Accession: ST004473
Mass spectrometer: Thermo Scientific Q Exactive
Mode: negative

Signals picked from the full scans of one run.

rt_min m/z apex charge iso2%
9.96 230.047 7.0e5 1 -
9.98 134.047 5.0e5 - -
10.05 141.017 1.2e7 1 1
10.05 217.003 3.1e6 1 1
10.08 201.026 1.3e6 1 14
10.10 156.991 4.8e5 1 -
10.17 174.992 7.5e5 1 -
10.19 298.161 2.3e6 1 -
10.22 196.062 2.9e6 1 -
10.22 199.969 1.5e6 1 9
10.22 99.006 9.6e5 1 -
10.27 165.019 2.1e6 1 -
10.27 316.117 6.1e5 - -
10.27 187.098 5.5e5 1 -
10.29 116.929 2.6e6 - -
10.29 265.083 1.5e6 1 -
10.29 194.906 1.1e6 - -
10.31 134.895 9.5e5 - -
10.31 284.145 6.6e5 1 -
10.43 400.112 7.7e5 1 9
10.48 180.067 1.0e8 1 1
10.48 383.123 3.4e6 1 2
10.48 163.040 1.8e6 1 -
10.48 119.050 1.7e6 1 -
10.48 93.035 1.0e6 1 -
10.48 361.141 6.9e5 1 -
10.48 124.007 4.6e5 - -
10.50 262.070 1.7e6 1 -
10.50 202.049 1.6e6 1 -
10.50 265.044 9.6e5 1 -
10.53 180.144 1.0e6 1 -
10.55 405.105 5.3e5 1 -
10.74 357.110 2.1e6 1 1
10.81 94.981 4.3e6 - -
10.86 116.072 2.7e8 1 -
10.86 198.075 1.4e6 1 -
10.86 117.069 9.0e5 1 -
10.86 156.064 5.0e5 1 -
10.86 212.060 4.4e5 1 -
10.86 126.905 4.3e5 - -
10.88 123.902 5.1e5 - -
10.93 116.032 3.1e6 1 -
11.02 116.111 1.3e6 - -
11.02 83.025 5.7e5 - -
11.24 172.958 4.4e5 - -
11.38 285.002 6.7e5 1 -
11.43 247.069 6.0e5 - -
11.45 91.031 1.0e6 - -
11.47 184.996 1.4e6 - -
11.50 248.072 7.6e6 - -
11.50 92.006 6.3e5 - -
11.56 221.053 1.7e7 - -
11.56 223.050 5.5e6 - -
11.56 184.996 2.1e6 - -
11.56 366.150 9.2e5 - -
11.56 302.155 6.3e5 - -
11.56 74.044 5.2e5 - -
11.59 220.050 1.3e6 - -
11.59 143.024 9.1e5 - -
11.59 148.052 8.9e5 - -
11.59 117.019 6.1e5 - -
11.61 185.156 2.3e6 - -
11.61 245.219 8.7e5 - -
11.61 92.063 7.9e5 - -
11.61 118.082 4.4e5 - -
11.63 104.035 8.2e5 - -
11.63 76.039 4.8e5 - -
11.63 186.080 4.7e5 - -
11.63 103.022 4.7e5 - -
11.66 185.076 1.9e8 1 1
11.66 245.097 8.1e7 1 1
11.66 92.034 4.5e7 1 1
11.66 74.024 3.1e7 1 -
11.66 371.160 3.1e7 1 2
11.66 167.066 2.1e7 1 1
11.66 123.048 2.0e7 1 1
11.66 184.073 1.5e7 - -
11.66 105.038 1.5e7 1 1
11.66 149.055 1.3e7 - -
11.66 244.094 6.3e6 - -
11.66 370.157 4.6e6 - -
11.66 154.062 3.9e6 - -
11.66 89.043 3.8e6 1 -
11.66 90.019 3.5e6 - -
11.66 100.031 2.3e6 - -
11.66 117.038 1.9e6 - -
11.66 75.000 1.9e6 - -
11.66 122.045 1.1e6 - -
11.66 87.027 8.9e5 - -
11.66 117.075 7.6e5 - -
11.68 118.041 2.9e7 - -
11.68 136.052 5.5e6 - -
11.68 91.031 1.8e6 - -
11.68 166.062 1.8e6 - -
11.68 231.082 1.5e6 - -
11.68 131.045 1.2e6 - -
11.68 117.019 1.2e6 1 -
11.68 183.070 1.2e6 - -
11.68 148.052 1.1e6 - -
11.68 431.181 1.0e6 1 3
11.68 327.101 9.5e5 - -
11.68 179.056 7.5e5 1 -
11.68 229.066 4.6e5 - -
11.70 379.146 3.0e7 1 2
11.70 378.149 7.1e6 - -
11.70 378.143 4.7e6 - -
11.70 565.229 2.3e6 1 -
11.70 73.020 1.3e6 - -
11.70 377.146 1.1e6 - -
11.70 267.079 6.5e5 - -
11.75 73.029 5.7e5 - -
11.75 244.974 5.2e5 - -
11.75 74.003 4.9e5 - -
11.91 285.002 6.4e5 1 3
12.06 134.895 3.3e6 - -
12.06 136.892 1.1e6 - -
12.13 103.004 3.2e6 1 2
12.13 359.125 4.9e5 1 -
12.20 286.124 6.5e5 1 -
12.74 172.958 4.6e5 - -
12.89 164.039 1.9e6 1 4
12.91 304.135 9.0e5 - -
12.94 203.029 5.5e5 1 -
12.96 118.051 3.8e7 1 1
12.96 119.054 1.7e6 1 -
12.96 146.046 1.7e6 1 -
12.96 259.091 1.3e6 1 -
12.96 72.009 7.7e5 1 4
12.96 146.966 7.6e5 - -
12.98 128.035 9.5e5 - -
12.98 200.054 7.9e5 1 2
13.01 118.010 5.6e5 1 -
13.03 440.133 2.1e6 1 -
13.03 219.563 2.0e6 2 -
13.08 194.906 7.6e6 - -
13.08 115.921 1.4e6 - -
13.08 195.906 1.3e6 - -
13.08 272.883 6.7e5 - -
13.08 236.953 5.6e5 - -
13.08 238.000 4.3e5 - -
13.12 118.942 9.9e5 - -
13.12 75.009 8.3e5 - -
13.12 79.957 4.3e5 - -
13.15 96.960 2.0e8 1 5
13.15 194.927 3.3e7 1 9
13.15 259.839 5.2e6 - -
13.15 134.895 2.4e6 - -
13.15 97.959 1.7e6 - -
13.15 179.883 1.5e6 - -
13.15 136.892 7.2e5 - -
13.15 260.840 5.9e5 1 -
13.15 178.963 5.5e5 - -
13.15 195.927 4.8e5 - -
13.15 112.052 4.6e5 - -
13.17 216.909 2.3e6 - -
13.17 196.885 1.8e6 - -
13.19 174.937 2.0e6 - -
13.19 336.859 4.5e5 - -
13.22 252.915 1.5e6 - -
13.22 96.930 5.2e5 1 -
13.24 194.906 1.2e7 - -
13.24 195.906 2.0e6 1 -
13.24 272.883 1.4e6 - -
13.24 236.953 8.3e5 - -
13.24 133.014 6.5e5 1 -
13.24 192.911 5.8e5 - -
13.26 74.024 6.7e6 1 -
13.26 115.921 1.6e6 - -
13.26 145.062 1.3e6 1 -
13.26 99.926 7.0e5 - -
13.26 248.072 4.7e5 - -
13.31 217.003 9.5e5 1 -
13.34 174.992 4.3e5 - -
13.38 104.035 1.5e7 1 -
13.41 231.060 6.3e5 1 -
13.41 146.966 4.6e5 - -
13.46 201.026 6.4e5 - -
13.60 116.929 8.1e6 - -
13.60 117.929 9.3e5 1 -
13.79 239.017 2.9e6 1 8
13.79 260.999 5.3e5 1 8
13.82 179.056 5.0e6 1 1
13.82 239.077 3.3e6 1 1
13.82 242.052 4.5e5 1 -
13.82 161.046 4.5e5 1 -
13.94 353.150 1.9e6 - -
13.94 416.145 1.6e6 - -
13.94 413.171 1.2e6 1 2
14.96 172.958 1.5e6 - -
14.99 154.947 8.2e5 - -
15.17 76.970 5.0e5 - -
15.45 105.989 1.2e6 - -
15.75 146.966 1.1e6 - -
15.90 235.954 9.0e5 - -
15.99 191.020 1.0e6 1 -
16.01 96.960 4.8e5 - -
16.06 96.960 5.4e5 - -
16.15 96.960 7.1e5 - -
16.26 96.960 8.2e5 - -
16.29 78.959 4.5e6 - -
16.36 96.970 1.5e7 - -
16.42 254.914 5.3e5 - -
16.50 196.895 1.1e6 - -
16.58 96.960 9.7e5 - -
16.59 174.947 1.2e6 - -
16.59 272.883 8.8e5 - -
16.59 195.906 4.8e5 1 -
16.61 194.906 2.9e6 - -
16.76 94.981 7.5e6 1 1
16.85 156.928 4.6e5 - -
16.87 194.947 1.6e6 1 -
16.87 236.861 5.9e5 - -
16.87 192.958 5.5e5 - -
16.88 114.980 1.1e6 1 -
16.88 157.054 5.5e5 - -
16.89 158.970 1.2e6 1 -
16.89 137.996 4.9e5 - -
16.89 156.927 4.5e5 - -
16.90 140.964 4.4e5 - -
16.92 156.991 4.7e7 1 7
16.92 254.968 7.0e5 - -
16.92 142.975 6.0e5 - -
16.93 236.919 9.0e5 - -
16.93 83.025 4.9e5 - -
16.94 278.929 1.3e6 1 13
16.94 220.887 8.0e5 - -
16.95 142.996 1.1e6 - -
16.95 178.934 6.4e5 - -
16.95 302.890 5.8e5 - -
16.95 294.961 5.1e5 - -
16.95 106.041 5.0e5 - -
16.95 157.053 4.5e5 - -
16.96 196.983 1.6e6 1 7
16.96 204.913 7.1e5 - -
16.96 298.932 6.4e5 - -
16.96 318.922 5.8e5 - -
16.96 126.905 5.6e5 - -
16.96 244.906 5.0e5 - -
16.97 220.945 2.3e6 1 8
16.98 360.933 6.6e5 1 13
16.99 127.997 7.0e5 - -
17.00 286.917 1.0e6 1 8
17.01 262.955 4.4e6 1 7
17.01 238.994 3.9e6 1 7
17.01 278.987 2.4e6 1 7
17.01 176.984 1.8e6 - -
17.01 302.948 1.5e6 1 8
17.01 162.960 1.2e6 - -
17.01 228.932 6.3e5 - -
17.01 326.909 5.5e5 - -
17.02 204.971 4.9e6 - -
17.02 141.070 4.2e6 - -
17.02 142.996 1.8e6 1 -
17.02 368.920 8.7e5 - -
17.02 100.986 5.3e5 - -
17.02 258.987 4.4e5 - -
17.02 188.939 4.3e5 - -
17.03 384.951 1.2e6 1 -
17.03 450.923 6.2e5 - -
17.04 344.958 2.7e6 1 -
17.04 270.943 1.5e6 - -
17.04 310.935 7.9e5 - -
17.04 392.938 5.4e5 - -
17.05 360.990 2.7e6 - -
17.05 532.925 5.5e5 - -
17.06 154.062 2.1e6 1 -
17.06 146.966 1.2e6 - -
17.06 154.947 6.0e5 - -
17.07 99.006 2.0e7 - -
17.07 141.070 4.2e6 - -
17.07 320.997 3.5e6 - -
17.07 352.946 1.9e6 - -
17.07 172.958 1.0e6 - -
17.07 466.954 9.2e5 - -
17.08 286.974 4.5e6 1 -
17.08 426.961 1.9e6 - -
17.08 442.993 1.7e6 - -
17.08 508.964 1.5e6 - -
17.08 614.929 4.9e5 - -
17.10 142.996 2.4e6 - -
17.10 222.914 7.1e5 - -
17.10 548.957 6.7e5 - -
17.10 556.944 5.8e5 - -
17.11 434.949 1.7e6 1 -
17.11 590.968 1.2e6 - -
17.11 524.996 6.4e5 - -
17.11 630.961 5.4e5 - -
17.11 474.941 4.6e5 - -
17.12 403.000 2.6e6 - -
17.12 122.022 8.4e5 - -
17.13 106.041 1.1e6 - -
17.14 166.984 6.7e5 - -
17.16 141.070 6.4e6 - -
17.17 78.959 1.2e6 - -
17.17 100.010 4.8e5 - -
17.18 516.952 2.0e6 - -
17.18 143.991 1.8e6 - -
17.18 127.997 1.7e6 - -
17.18 672.971 8.6e5 - -
17.18 638.948 7.8e5 - -
17.18 622.917 4.4e5 - -
17.19 141.035 6.1e5 - -
17.20 119.017 5.2e6 1 5
17.20 140.993 4.3e5 - -
17.21 179.038 3.5e6 - -
17.21 142.012 5.1e5 - -
17.22 450.980 4.0e6 - -
17.22 485.003 2.0e6 - -
17.22 483.966 5.4e5 - -
17.22 704.920 4.7e5 - -
17.23 494.970 5.8e5 - -
17.23 127.997 1.9e6 - -
17.23 78.959 1.1e6 - -
17.24 141.070 9.8e6 - -
17.24 127.001 7.4e6 - -
17.24 567.007 1.2e6 - -
17.24 576.973 7.8e5 - -
17.25 740.002 9.3e5 - -
17.25 754.975 5.1e5 - -
17.25 786.923 4.5e5 - -
17.27 140.992 4.7e5 - -
17.28 387.267 8.2e5 - -
17.28 720.951 6.4e5 - -
17.28 731.013 4.8e5 - -
17.29 598.955 2.5e6 1 -
17.29 512.987 1.7e6 1 -
17.29 681.460 4.6e5 - -
17.30 614.987 3.6e6 - -
17.30 836.977 4.3e5 - -
17.31 140.998 7.3e5 - -
17.31 116.972 5.7e5 - -
17.31 763.966 5.2e5 - -
17.31 468.946 4.6e5 - -
17.31 141.041 4.5e5 - -
17.32 565.969 1.2e6 1 -
17.32 494.995 4.4e5 - -
17.33 89.024 1.9e6 - -
17.33 815.944 5.3e5 - -
17.33 607.472 4.9e5 - -
17.34 141.070 1.1e7 - -
17.34 504.971 1.5e6 - -
17.34 639.957 1.0e6 - -
17.34 331.000 5.6e5 - -
17.35 680.959 3.4e6 - -
17.35 762.962 2.6e6 - -
17.35 533.993 2.4e6 - -
17.35 721.960 1.1e6 2 -
17.35 587.476 1.0e6 - -
17.35 388.022 9.5e5 - -
17.35 860.996 8.0e5 - -
17.35 802.954 7.5e5 - -
17.35 904.985 6.6e5 - -
17.36 345.016 3.7e7 1 -
17.36 427.019 2.0e7 - -
17.36 574.994 1.8e7 1 -
17.36 410.988 1.7e7 1 2
17.36 492.991 1.5e7 1 -
17.36 532.983 4.0e6 - -
17.36 696.990 2.7e6 - -
17.36 844.965 2.2e6 1 -
17.36 553.989 1.9e6 2 -
17.36 740.004 1.7e6 1 -
17.36 373.011 1.5e6 1 -
17.36 510.025 1.3e6 - -
17.36 669.479 1.1e6 - -
17.36 528.967 9.9e5 - -
17.36 884.957 7.1e5 - -
17.36 595.492 5.3e5 - -
17.36 471.009 4.9e5 - -
17.36 224.999 4.7e5 - -
17.36 938.947 4.6e5 - -
17.36 632.952 4.5e5 - -
17.37 552.036 5.0e6 - -
17.37 586.974 3.0e6 - -
17.37 307.027 2.5e6 - -
17.37 750.981 1.7e6 - -
17.37 778.993 1.6e6 - -
17.37 594.990 1.6e6 - -
17.37 223.126 1.5e6 - -
17.37 658.977 1.5e6 - -
17.37 647.973 1.2e6 - -
17.37 740.980 1.1e6 - -
17.37 470.025 9.2e5 - -
17.37 803.963 8.8e5 2 -
17.37 635.041 8.3e5 - -
17.37 524.967 7.7e5 - -
17.37 604.015 7.2e5 - -
17.37 306.019 6.1e5 - -
17.37 554.991 5.1e5 - -
17.37 545.973 2.4e6 - -
17.37 710.481 1.2e6 - -
17.37 534.494 7.8e5 - -
17.37 729.976 6.6e5 - -
17.37 537.017 6.0e5 - -
17.37 546.474 5.9e5 - -
17.37 429.023 4.8e5 - -
17.37 686.520 4.5e5 - -
17.38 222.915 1.4e6 - -
17.38 304.855 1.4e6 - -
17.38 822.983 8.6e5 - -
